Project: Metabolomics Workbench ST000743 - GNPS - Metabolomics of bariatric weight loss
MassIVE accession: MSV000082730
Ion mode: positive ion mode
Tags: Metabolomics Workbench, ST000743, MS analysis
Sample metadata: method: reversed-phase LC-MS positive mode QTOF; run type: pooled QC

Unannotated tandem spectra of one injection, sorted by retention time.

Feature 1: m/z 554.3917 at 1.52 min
strong (>30%): 496.3392
medium (5-30%): 184.0726 478.3259 554.3918
weak (<5%): 104.1076

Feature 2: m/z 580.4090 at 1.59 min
strong (>30%): 522.3570
medium (5-30%): 184.0736 301.1412 302.1441 504.3455
weak (<5%): 104.1110 268.0726 464.2950 520.3224 527.4084 545.4183 562.4904 563.4200 563.4584

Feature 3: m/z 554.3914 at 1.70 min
strong (>30%): 496.3405
medium (5-30%): 184.0735 478.3295 554.3942
weak (<5%): 104.1076

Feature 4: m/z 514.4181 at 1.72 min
strong (>30%): 514.4219
medium (5-30%): 327.1953 328.2034 329.2100 443.3872 458.1558 461.3929 479.4033 497.4053
weak (<5%): 59.0653 89.0591 133.0873 250.9908 327.2126 425.3776 457.1466 479.2734 479.3658

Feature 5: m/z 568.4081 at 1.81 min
strong (>30%): 510.3553
medium (5-30%): 184.0734 568.4072
weak (<5%): 492.3443 509.2621 533.4136

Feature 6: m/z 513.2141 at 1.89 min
strong (>30%): 457.1518 513.2106
weak (<5%): 184.0732 185.0764 186.0764 187.0789 250.9823 393.1837 432.3864 455.6997 478.3934 495.3560 496.4117

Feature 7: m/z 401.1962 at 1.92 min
strong (>30%): 401.1972
medium (5-30%): 319.1945 341.1885
weak (<5%): 59.0653 88.1183 341.0966 359.1835 359.2009 360.2201 383.2676

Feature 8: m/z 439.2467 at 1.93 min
strong (>30%): 319.1937 439.2466
medium (5-30%): 379.2161
weak (<5%): 133.0630 135.0791 157.1044 159.1161 161.1312 207.0986 263.1224 267.2900 318.1841 320.1940 337.2018 379.1655 421.3622 422.3518 422.3730

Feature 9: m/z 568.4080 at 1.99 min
strong (>30%): 510.3557
medium (5-30%): 184.0733 492.3429 568.4094
weak (<5%): 104.1078

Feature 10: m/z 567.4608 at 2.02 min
strong (>30%): 567.4567
medium (5-30%): 59.0624 507.3241 509.3881 510.3569 526.2455 531.4346 532.4460 549.4515 550.4465
weak (<5%): 288.1651 377.3537 447.2835 492.3504 509.3681 510.3335 513.4263 565.6874

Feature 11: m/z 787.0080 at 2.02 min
strong (>30%): 532.3370
medium (5-30%): 473.2615 533.3434 787.0057
weak (<5%): 104.1090 184.0716 474.2682 510.3508 510.3748 511.3461 511.3749 521.8364 727.3369

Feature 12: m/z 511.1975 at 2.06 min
strong (>30%): 184.0732 493.3486 511.1991
medium (5-30%): 104.1080 105.1112 124.9993 185.0762 328.2918 455.1362
weak (<5%): 86.0975 166.0624 258.1105 434.2713

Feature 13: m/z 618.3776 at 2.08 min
strong (>30%): 618.3788
medium (5-30%): 88.1135
weak (<5%): 119.0855 531.2753 616.4126

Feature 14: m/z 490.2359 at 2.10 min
strong (>30%): 377.0918 378.0957 434.1568
medium (5-30%): 147.0199 321.0270 322.0345 433.1540 455.3430
weak (<5%): 129.0075 148.0237 165.0282 175.0174 241.0575 315.2177 437.3347 472.3289 473.3476 473.3708

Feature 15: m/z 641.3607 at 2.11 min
strong (>30%): 111.0916 641.3589
medium (5-30%): 531.2692 581.3754
weak (<5%): 153.1322 153.1432 307.1208 477.1832 481.2555 581.3327 581.4103 605.3504 606.4882 609.4011 623.4528

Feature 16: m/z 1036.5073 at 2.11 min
strong (>30%): 531.2753 548.3000 1036.5122
medium (5-30%): 397.2018
weak (<5%): 119.0853 133.0637 263.1236 307.1195 411.1802 489.2150 506.3558 547.2697

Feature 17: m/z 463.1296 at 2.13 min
strong (>30%): 207.0379 223.0674 281.0540 297.0914 341.0174 345.2135 355.0730 403.3370 405.3038 417.3777 446.1172
medium (5-30%): 149.0451 248.9860 299.0623 301.1517 362.2303 371.1024 445.3925

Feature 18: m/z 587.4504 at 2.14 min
strong (>30%): 280.2266 281.2450 282.2546 298.2416 315.2596 317.2839 318.2697 471.0999 516.4429 527.1970 531.1154 534.4501 552.4553 569.4064 570.4855
medium (5-30%): 297.2422 299.2540 527.1386

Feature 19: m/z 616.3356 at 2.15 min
strong (>30%): 557.1611 616.3430
medium (5-30%): 86.0735 498.1567 581.4322 614.4876
weak (<5%): 335.2139 336.2121 337.2426 338.2433

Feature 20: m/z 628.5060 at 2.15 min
strong (>30%): 628.4974
medium (5-30%): 295.2271 415.2553 611.4756
weak (<5%): 89.0627 97.0772 98.0808 133.0861 140.1167 177.1096 221.1330 277.2038 277.2222 327.2053 546.3499 575.4694 593.4647 593.4864

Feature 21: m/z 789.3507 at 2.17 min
strong (>30%): 511.1981 789.3549
medium (5-30%): 301.1410 455.1341
weak (<5%): 301.2137 477.1319 731.3958

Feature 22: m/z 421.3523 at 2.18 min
strong (>30%): 279.2147 326.0449 361.2227 379.2300 403.3534 421.3571
medium (5-30%): 59.0618 133.0848 239.1534 303.2188 339.2369 361.2036 361.2480 361.2720 386.3660 403.1939 403.3881 404.2773

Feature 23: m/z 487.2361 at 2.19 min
strong (>30%): 487.2378
medium (5-30%): 217.0986 235.1095 281.0703
weak (<5%): 69.0764 151.0524 179.0009 197.0094 416.3729 427.2231 431.1713 434.3637 443.3118 452.3865 469.2322 470.3811 485.6947

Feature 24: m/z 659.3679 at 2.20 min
strong (>30%): 129.1031 659.3750
medium (5-30%): 599.2993 599.3291 599.3767 599.4345 618.1914
weak (<5%): 87.0574 128.1163 129.1393 345.2064 383.9520 403.2648 558.4532 563.3301 600.3427 601.5139 627.4290

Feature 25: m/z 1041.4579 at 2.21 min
strong (>30%): 553.2526 1041.4675
medium (5-30%): 510.3495 511.3594 546.3562
weak (<5%): 547.3570 554.2319 963.2787 981.2963 981.5417 981.5748

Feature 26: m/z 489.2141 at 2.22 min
strong (>30%): 321.0283 377.0886 433.1546 489.2192
medium (5-30%): 147.0199 265.1801
weak (<5%): 165.0322 175.0141 217.1001 237.1417 241.0612 247.1720 347.0813 369.1236 403.1357 429.1451 445.3224 445.3558

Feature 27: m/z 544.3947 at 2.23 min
strong (>30%): 544.4009
medium (5-30%): 485.2597 527.3589
weak (<5%): 104.1074 123.1152 184.0723 266.1661 322.2411 339.2888 440.1127 441.2949 484.2662 484.2881 491.4380 491.4526 526.3466 526.4030 527.4344

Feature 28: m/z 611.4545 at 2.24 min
strong (>30%): 295.1936 551.4338 576.4689 594.4802
medium (5-30%): 279.2324 280.2315 313.2137 355.2192 558.4621
weak (<5%): 277.2186 278.2177 314.2392 315.2528 404.3560 540.4489 553.2495 569.4335 593.4660

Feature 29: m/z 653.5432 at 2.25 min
strong (>30%): 653.5406
medium (5-30%): 59.0628 295.1961 296.1987 552.4393
weak (<5%): 313.2012 341.2115 551.4312 570.4431 593.2449 593.4132 593.4394 593.4662 612.4624 612.4980 633.4391 635.3126 635.4229

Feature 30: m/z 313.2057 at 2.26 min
strong (>30%): 295.1929
medium (5-30%): 91.0554 149.0238 205.0842 313.2051
weak (<5%): 56.9652 121.0263

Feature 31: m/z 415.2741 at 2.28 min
strong (>30%): 295.1948
medium (5-30%): 313.2066 355.2182 415.2794
weak (<5%): 119.0856 296.1992 373.2237

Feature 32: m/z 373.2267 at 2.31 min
strong (>30%): 295.1930 355.2193
medium (5-30%): 59.0606 81.0726 95.0818 162.1245 246.2260 263.2382 264.2362 271.9438 313.1999 338.2622 338.2833 355.2680 356.1169 356.2784 373.2234
weak (<5%): 59.0660

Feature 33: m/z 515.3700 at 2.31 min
strong (>30%): 515.3687
medium (5-30%): 247.1660 265.1753 273.1832 291.1935
weak (<5%): 59.0633 237.0848 411.1627 411.1842 434.4042 444.3866 455.1883 462.4036 480.4146 497.3074 497.4301 498.4049 498.4170

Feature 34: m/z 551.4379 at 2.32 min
strong (>30%): 534.2876 551.4398
medium (5-30%): 59.0629 119.0848 295.1961 413.1998 533.4604
weak (<5%): 133.0644 133.0966 184.0724 237.1615 238.1618 309.1357 491.3002 497.4254 515.4308 515.4532 516.4359

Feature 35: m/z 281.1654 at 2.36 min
strong (>30%): 149.0228 150.0264 151.0284
medium (5-30%): 206.0866 207.0900 281.1650
weak (<5%): 57.0715 67.0544 93.0353 94.0326 95.0386 121.0269 122.0305 123.0353 205.0837 263.2431

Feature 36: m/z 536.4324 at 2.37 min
strong (>30%): 501.4029 519.4025
medium (5-30%): 184.0832 205.1603 217.1672 221.1551 223.1675 347.2939 383.3000 419.3074 419.3361 455.3866 465.3878 478.2085 483.3766 483.4008 525.3766 536.4352

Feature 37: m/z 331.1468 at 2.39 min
strong (>30%): 220.1256 235.1494 331.1455
medium (5-30%): 91.0544 92.0587 119.0873 149.0226 150.0269 205.1008 222.1383 225.0727 236.1194 237.1643 313.1302 314.1468
weak (<5%): 223.1499 251.1395 264.2438

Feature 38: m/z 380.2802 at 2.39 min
strong (>30%): 102.1281 321.2110
medium (5-30%): 170.9922 195.1230 322.2198 339.1713 339.1910
weak (<5%): 60.0817 149.0217 185.0084 185.0287 199.0232 251.0526 337.1740 362.2255 362.2537 362.3464 363.3369

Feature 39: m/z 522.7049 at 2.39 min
strong (>30%): 184.0723 403.2114 468.3952 504.4101
medium (5-30%): 59.0623 104.1082 258.1119 451.3529 459.2357 477.2266 486.3859 486.4123 487.3762 487.4105 501.2949 504.3436 505.4114 520.6859

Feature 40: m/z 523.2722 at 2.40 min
strong (>30%): 505.4239 523.2727
medium (5-30%): 59.0626 184.0730 403.2188 463.2141 469.4018 487.4181
weak (<5%): 133.1019 223.1819 331.1404 403.1972 403.3418 463.1475 463.2455 463.3168 465.2211 506.3637

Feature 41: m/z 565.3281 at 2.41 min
strong (>30%): 565.3288
medium (5-30%): 505.2498 506.2470 506.2722 530.4179 548.4401
weak (<5%): 104.1078 343.2149 487.2760 494.4184 505.3088 512.4176 529.3831 530.4432 530.8933 547.3375 547.4338 547.4559

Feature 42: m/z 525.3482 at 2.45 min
strong (>30%): 184.0732 185.0760 507.3642
medium (5-30%): 104.1073 105.1103 124.9996 342.3096 523.7046
weak (<5%): 86.0978 166.0629 258.1109 341.3065 448.2904

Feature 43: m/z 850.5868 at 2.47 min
strong (>30%): 546.3524 850.5938
medium (5-30%): 465.2360 487.2817 568.3333
weak (<5%): 104.1060 509.2609

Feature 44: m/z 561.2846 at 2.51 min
strong (>30%): 561.2861
medium (5-30%): 59.0627
weak (<5%): 441.1567 501.3263 543.4037 543.4739 544.4656

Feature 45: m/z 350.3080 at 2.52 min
strong (>30%): 350.3073
medium (5-30%): 151.0977 272.0762 309.2050 309.2210 309.2289 333.2984 333.3122
weak (<5%): 119.0871 131.0918 149.0216 171.1048 189.1012 287.8859 315.1454 331.9532 333.0238

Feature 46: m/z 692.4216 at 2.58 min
strong (>30%): 675.3884 692.4165
medium (5-30%): 119.0856 545.2510 563.2650
weak (<5%): 133.0631 219.1749 259.1704 279.1201 295.1160 413.2780 414.2767 541.3213 601.3188 619.3312 632.4388 656.4396 659.2888

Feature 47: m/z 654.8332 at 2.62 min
strong (>30%): 581.2409 637.3035 638.3082
medium (5-30%): 525.1776 582.2456
weak (<5%): 337.0230 393.0862 469.1154 526.1819 654.8323

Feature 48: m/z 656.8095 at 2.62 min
strong (>30%): 583.2446 637.3035 639.3081 656.8068
medium (5-30%): 525.1830 581.2417 582.2445 640.3144 654.3318
weak (<5%): 337.0215 393.0828 394.0895 526.1832 527.1807 527.2032 584.2515 638.3023 648.2903

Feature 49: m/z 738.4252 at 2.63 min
strong (>30%): 738.4214
medium (5-30%): 102.1286 581.2425 637.3017
weak (<5%): 101.1083 102.0922 525.1773 659.2910 736.0662

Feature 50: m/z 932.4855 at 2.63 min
strong (>30%): 637.3052 654.3323
medium (5-30%): 581.2440 932.4832
weak (<5%): 279.1570 525.1824

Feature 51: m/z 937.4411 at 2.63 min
strong (>30%): 301.1404 659.2860 937.4382

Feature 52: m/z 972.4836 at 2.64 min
strong (>30%): 637.3036 654.3305 972.4795
medium (5-30%): 581.2414 638.3100
weak (<5%): 525.1780 582.2502 655.3382

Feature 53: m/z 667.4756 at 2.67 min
strong (>30%): 667.4768
medium (5-30%): 658.9609 659.2851
weak (<5%): 89.0615 133.0859 184.0792 221.1405 265.1634 313.3113 369.3485 370.3510 607.3866 607.4313 607.4592 632.4868 650.4522 660.2765 665.3525

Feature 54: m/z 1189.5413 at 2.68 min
strong (>30%): 553.2565 1189.5580
weak (<5%): 659.2947

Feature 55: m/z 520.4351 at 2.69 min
strong (>30%): 503.4127
medium (5-30%): 177.1214 223.1687 239.1582 239.1704 240.1676 251.1997 279.2370 304.2354 467.3836 467.4205 485.3918 485.4135 502.4102 503.2336 503.3245
weak (<5%): 184.0713 433.1398

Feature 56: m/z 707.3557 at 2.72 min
strong (>30%): 707.3594
medium (5-30%): 71.0617
weak (<5%): 184.0749 377.1222 429.2309 429.2522 553.2433 585.1746 587.3652 603.1917 645.0613 645.3337 647.2586 647.3251 647.4329 649.3953 663.3965 689.4915

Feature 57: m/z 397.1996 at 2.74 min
strong (>30%): 119.0858 397.2021
medium (5-30%): 133.0653 135.0799 263.1289
weak (<5%): 59.0629 85.0304 107.0872 111.0501 119.0278 145.0989 157.1050 171.1183 207.1010 281.2436 315.2235 315.2333 379.3241

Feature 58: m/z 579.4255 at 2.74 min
strong (>30%): 301.1411 579.4255
medium (5-30%): 561.4879 570.9148
weak (<5%): 59.0643 89.0597 133.0863 155.0986 177.1134 221.1376 401.3499 543.4771

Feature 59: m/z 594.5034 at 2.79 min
strong (>30%): 559.4694 577.4810
medium (5-30%): 279.2319 391.3497 541.4577 576.4595
weak (<5%): 241.1923 280.2371 295.2202 375.3300 389.3688 404.3527 405.3748 435.3600 447.3385 523.4370 523.4607 558.4556

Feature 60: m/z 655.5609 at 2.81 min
strong (>30%): 638.3093 655.5630
medium (5-30%): 59.0625 526.1846 581.2484 582.2473
weak (<5%): 337.0236 525.1865 637.2979
